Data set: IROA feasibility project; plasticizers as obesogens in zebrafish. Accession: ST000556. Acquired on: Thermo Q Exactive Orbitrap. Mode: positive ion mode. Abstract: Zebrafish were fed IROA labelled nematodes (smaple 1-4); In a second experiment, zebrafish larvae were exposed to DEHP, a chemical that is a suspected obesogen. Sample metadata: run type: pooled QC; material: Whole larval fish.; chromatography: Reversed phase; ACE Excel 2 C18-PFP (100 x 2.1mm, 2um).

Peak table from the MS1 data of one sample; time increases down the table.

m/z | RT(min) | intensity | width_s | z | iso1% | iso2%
173.117 | 10.25 | 4.2e4 | 4 | - | - | -
73.532 | 10.27 | 7.5e4 | 1 | - | - | -
83.517 | 10.27 | 7.7e4 | 5 | - | - | -
109.042 | 10.27 | 6.3e4 | 177 | - | - | -
82.022 | 10.28 | 2.0e5 | 3 | - | - | -
90.503 | 10.29 | 8.1e4 | 8 | - | - | -
89.507 | 10.30 | 1.7e5 | 3 | - | - | -
112.018 | 10.31 | 3.1e5 | 365 | - | - | -
102.061 | 10.31 | 1.0e5 | 13 | - | - | -
70.514 | 10.33 | 3.9e4 | 16 | - | - | -
165.091 | 10.34 | 4.8e4 | 5 | - | - | -
90.507 | 10.34 | 7.5e4 | 9 | - | - | -
119.086 | 10.34 | 7.3e4 | 6 | - | - | -
147.080 | 10.34 | 4.5e4 | 4 | - | - | -
83.517 | 10.35 | 8.0e4 | 2 | - | - | -
70.514 | 10.35 | 4.1e4 | 7 | - | - | -
82.022 | 10.35 | 2.0e5 | 3 | - | - | -
483.351 | 10.35 | 4.0e4 | 5 | - | - | -
237.147 | 10.35 | 3.9e4 | 3 | - | - | -
500.379 | 10.36 | 9.8e4 | 5 | 1 | 30 | -
227.128 | 10.36 | 5.6e4 | 2 | - | - | -
171.138 | 10.36 | 3.9e4 | 5 | - | - | -
89.507 | 10.36 | 1.7e5 | 9 | - | - | -
83.037 | 10.37 | 4.9e4 | 5 | - | - | -
211.133 | 10.37 | 3.3e4 | 4 | - | - | -
83.517 | 10.38 | 6.9e4 | 3 | - | - | -
505.335 | 10.38 | 3.3e4 | 5 | - | - | -
387.274 | 10.40 | 7.0e4 | 2 | 1 | 19 | -
427.264 | 10.40 | 8.8e4 | 2 | 1 | 23 | -
313.198 | 10.41 | 9.2e4 | 5 | 1 | 20 | -
308.243 | 10.41 | 6.9e4 | 5 | 1 | 19 | -
291.217 | 10.42 | 1.4e5 | 4 | 1 | 16 | -
73.532 | 10.43 | 6.8e4 | 4 | - | - | -
82.022 | 10.43 | 2.0e5 | 3 | - | - | -
157.122 | 10.45 | 4.3e4 | 6 | - | - | -
90.549 | 10.45 | 7.8e4 | 8 | - | - | -
217.143 | 10.45 | 1.1e5 | 2 | 1 | 13 | -
199.133 | 10.45 | 7.9e4 | 2 | 1 | 11 | -
169.075 | 10.46 | 6.2e4 | 2 | 2 | 20 | -
73.532 | 10.46 | 6.8e4 | 3 | - | - | -
237.109 | 10.46 | 4.0e4 | 3 | - | - | -
123.080 | 10.47 | 7.4e4 | 4 | - | - | -
181.122 | 10.47 | 5.1e4 | 3 | - | - | -
83.037 | 10.47 | 4.8e4 | 6 | - | - | -
299.109 | 10.47 | 4.1e4 | 2 | 1 | 21 | -
83.517 | 10.47 | 6.6e4 | 2 | - | - | -
70.514 | 10.48 | 3.6e4 | 7 | - | - | -
144.138 | 10.48 | 3.3e4 | 3 | - | - | -
83.536 | 10.48 | 6.9e4 | 8 | - | - | -
405.286 | 10.48 | 1.9e5 | 2 | 1 | 25 | -
387.274 | 10.48 | 9.6e4 | 5 | 1 | 26 | -
544.346 | 10.48 | 4.2e4 | 2 | 1 | 27 | -
422.311 | 10.48 | 3.7e4 | 2 | - | - | -
242.632 | 10.49 | 7.2e4 | 2 | 2 | 26 | -
222.119 | 10.49 | 5.7e4 | 2 | 2 | 31 | -
102.006 | 10.49 | 9.5e4 | 2 | - | - | -
83.517 | 10.49 | 7.1e4 | 5 | - | - | -
99.014 | 10.49 | 6.3e4 | 2 | - | - | -
155.106 | 10.51 | 2.5e5 | 3 | 1 | 10 | -
89.507 | 10.51 | 1.6e5 | 3 | - | - | -
73.532 | 10.51 | 6.7e4 | 2 | - | - | -
82.022 | 10.51 | 2.0e5 | 6 | - | - | -
147.062 | 10.51 | 6.1e4 | 2 | - | - | -
173.117 | 10.51 | 5.4e4 | 3 | - | - | -
102.007 | 10.52 | 9.1e4 | 3 | - | - | -
90.506 | 10.55 | 6.2e4 | 5 | - | - | -
311.145 | 10.55 | 4.3e4 | 3 | - | - | -
83.536 | 10.56 | 6.1e4 | 59 | - | - | -
90.506 | 10.56 | 7.6e4 | 11 | - | - | -
119.086 | 10.56 | 7.1e4 | 5 | 1 | 14 | -
83.038 | 10.56 | 4.9e4 | 2 | - | - | -
136.021 | 10.56 | 3.3e4 | 9 | - | - | -
83.517 | 10.58 | 7.4e4 | 2 | - | - | -
226.179 | 10.58 | 1.8e5 | 2 | 1 | 13 | -
266.172 | 10.59 | 8.9e4 | 2 | 1 | 12 | -
220.935 | 10.59 | 3.2e4 | 138 | - | - | -
102.061 | 10.59 | 1.0e5 | 15 | - | - | -
121.065 | 10.59 | 4.5e4 | 15 | - | - | -
89.507 | 10.60 | 1.5e5 | 11 | - | - | -
83.517 | 10.60 | 6.6e4 | 2 | - | - | -
83.038 | 10.60 | 3.4e4 | 2 | - | - | -
387.274 | 10.60 | 1.6e5 | 2 | 1 | 21 | -
405.284 | 10.60 | 1.0e5 | 2 | 1 | 24 | -
73.532 | 10.60 | 7.0e4 | 5 | - | - | -
222.119 | 10.60 | 6.7e4 | 2 | 2 | 22 | -
242.632 | 10.60 | 5.8e4 | 2 | 2 | 32 | -
422.311 | 10.60 | 4.9e4 | 2 | 1 | 35 | -
195.137 | 10.61 | 3.5e4 | 5 | - | - | -
230.174 | 10.61 | 4.9e4 | 4 | - | - | -
213.148 | 10.61 | 4.8e4 | 4 | - | - | -
90.549 | 10.62 | 7.6e4 | 17 | - | - | -
235.130 | 10.62 | 6.7e4 | 3 | 1 | 15 | -
90.507 | 10.62 | 6.6e4 | 4 | - | - | -
139.111 | 10.62 | 5.5e4 | 7 | - | - | -
77.999 | 10.63 | 3.6e4 | 39 | - | - | -
249.145 | 10.64 | 5.7e4 | 2 | 1 | 21 | -
209.154 | 10.64 | 1.0e5 | 2 | 1 | 16 | -
90.507 | 10.65 | 6.0e4 | 1 | - | - | -
153.091 | 10.65 | 4.0e4 | 4 | - | - | -
73.532 | 10.66 | 6.3e4 | 2 | - | - | -
601.187 | 10.66 | 4.9e4 | 3 | 1 | 29 | -
155.143 | 10.66 | 4.6e4 | 14 | - | - | -
90.507 | 10.68 | 6.4e4 | 4 | - | - | -
70.514 | 10.68 | 3.9e4 | 18 | - | - | -
83.517 | 10.69 | 7.5e4 | 2 | - | - | -
215.127 | 10.69 | 3.7e4 | 3 | - | - | -
167.070 | 10.70 | 6.5e4 | 3 | 1 | 13 | -
123.080 | 10.70 | 6.1e4 | 5 | - | - | -
91.505 | 10.70 | 3.3e4 | 6 | - | - | -
214.180 | 10.70 | 3.6e4 | 13 | - | - | -
88.023 | 10.71 | 1.7e5 | 9 | - | - | -
236.161 | 10.72 | 4.8e4 | 12 | - | - | -
245.165 | 10.73 | 4.8e4 | 2 | 1 | 21 | -
210.185 | 10.74 | 3.4e4 | 2 | - | - | -
541.394 | 10.74 | 3.4e4 | 4 | - | - | -
558.418 | 10.75 | 9.5e4 | 5 | - | - | -
90.550 | 10.75 | 5.3e4 | 4 | - | - | -
201.148 | 10.75 | 4.4e4 | 2 | - | - | -
82.022 | 10.77 | 1.9e5 | 2 | - | - | -
98.984 | 10.77 | 1.2e5 | 140 | - | - | -
73.532 | 10.77 | 6.0e4 | 3 | - | - | -
90.503 | 10.77 | 6.9e4 | 11 | - | - | -
227.163 | 10.77 | 5.9e4 | 3 | 1 | 14 | -
90.506 | 10.79 | 6.0e4 | 2 | - | - | -
178.111 | 10.79 | 7.0e4 | 56 | - | - | -
151.112 | 10.79 | 5.4e4 | 4 | - | - | -
109.065 | 10.79 | 3.6e4 | 4 | - | - | -
90.506 | 10.81 | 6.6e4 | 2 | - | - | -
327.141 | 10.81 | 6.3e4 | 3 | 1 | 19 | -
73.532 | 10.81 | 6.0e4 | 5 | - | - | -
82.022 | 10.82 | 1.8e5 | 4 | - | - | -
89.507 | 10.82 | 1.6e5 | 3 | - | - | -
83.517 | 10.82 | 7.4e4 | 2 | - | - | -
263.161 | 10.83 | 5.2e4 | 11 | - | - | -
82.022 | 10.84 | 1.7e5 | 2 | - | - | -
90.550 | 10.85 | 5.5e4 | 4 | - | - | -
102.061 | 10.86 | 9.7e4 | 13 | - | - | -
89.507 | 10.86 | 1.5e5 | 6 | - | - | -
90.506 | 10.87 | 6.4e4 | 9 | - | - | -
427.264 | 10.87 | 4.2e4 | 3 | 1 | 30 | -
88.023 | 10.87 | 1.8e5 | 4 | - | - | -
128.551 | 10.87 | 4.9e4 | 3 | - | - | -
277.211 | 10.88 | 6.4e4 | 2 | - | - | -
223.169 | 10.88 | 5.0e4 | 7 | - | - | -
149.051 | 10.88 | 4.8e4 | 2 | - | - | -
523.230 | 10.88 | 4.0e4 | 3 | - | - | -
106.041 | 10.88 | 2.2e5 | 2 | - | - | -
131.083 | 10.88 | 1.3e5 | 2 | - | - | -
352.154 | 10.88 | 1.2e5 | 3 | - | - | -
282.607 | 10.88 | 7.2e4 | 2 | 2 | 18 | -
243.610 | 10.88 | 5.8e4 | 2 | - | - | -
155.054 | 10.88 | 3.8e4 | 2 | - | - | -
123.117 | 10.88 | 3.6e4 | 4 | - | - | -
195.065 | 10.88 | 3.5e4 | 1 | - | - | -
149.064 | 10.88 | 3.4e4 | 3 | - | - | -
199.108 | 10.88 | 3.3e5 | 2 | 1 | 8 | -
127.056 | 10.88 | 2.8e5 | 3 | - | - | -
311.127 | 10.88 | 2.5e5 | 3 | 1 | 12 | -
255.065 | 10.88 | 2.1e5 | 2 | 1 | 10 | -
147.570 | 10.88 | 2.1e5 | 2 | - | - | -
529.248 | 10.88 | 2.0e5 | 2 | 1 | 30 | -
111.541 | 10.88 | 2.0e5 | 13 | - | - | -
193.583 | 10.88 | 1.8e5 | 2 | 2 | 12 | -
157.555 | 10.88 | 1.6e5 | 2 | - | - | -
171.589 | 10.88 | 1.6e5 | 2 | - | - | -
501.245 | 10.88 | 1.3e5 | 2 | 1 | 20 | -
296.091 | 10.88 | 9.5e4 | 2 | - | - | -
127.123 | 10.88 | 6.9e4 | 2 | - | - | -
98.097 | 10.88 | 6.6e4 | 2 | - | - | -
329.137 | 10.88 | 6.0e4 | 3 | - | - | -
782.376 | 10.88 | 5.5e4 | 2 | - | - | -
760.392 | 10.88 | 5.4e4 | 1 | 1 | 24 | -
754.371 | 10.88 | 5.3e4 | 2 | - | - | -
732.391 | 10.88 | 5.1e4 | 2 | 1 | 22 | -
151.075 | 10.88 | 4.9e4 | 2 | - | - | -
235.075 | 10.88 | 4.8e4 | 2 | - | - | -
70.065 | 10.88 | 4.2e4 | 1 | - | - | -
273.075 | 10.88 | 4.2e4 | 2 | - | - | -
310.639 | 10.88 | 4.0e4 | 2 | - | - | -
776.359 | 10.88 | 3.7e4 | 2 | - | - | -
127.571 | 10.89 | 1.3e5 | 2 | - | - | -
134.540 | 10.89 | 8.8e4 | 3 | - | - | -
198.074 | 10.89 | 8.0e4 | 2 | - | - | -
133.099 | 10.89 | 7.7e4 | 2 | - | - | -
139.079 | 10.89 | 5.7e4 | 2 | - | - | -
182.076 | 10.89 | 3.5e4 | 1 | - | - | -
136.062 | 10.89 | 2.9e5 | 2 | - | - | -
118.566 | 10.89 | 5.3e4 | 3 | - | - | -
108.536 | 10.89 | 4.2e4 | 4 | - | - | -
124.554 | 10.89 | 4.1e4 | 2 | - | - | -
115.549 | 10.89 | 3.5e4 | 2 | - | - | -
83.517 | 10.90 | 6.9e4 | 5 | - | - | -
270.110 | 10.90 | 3.8e4 | 2 | - | - | -
167.142 | 10.90 | 3.6e4 | 2 | - | - | -
185.153 | 10.90 | 6.5e4 | 3 | - | - | -
88.023 | 10.91 | 1.9e5 | 16 | - | - | -
467.093 | 10.91 | 8.2e4 | 2 | 1 | 15 | -
249.206 | 10.91 | 3.3e4 | 3 | - | - | -
83.037 | 10.91 | 4.6e4 | 25 | - | - | -
83.517 | 10.92 | 6.1e4 | 3 | - | - | -
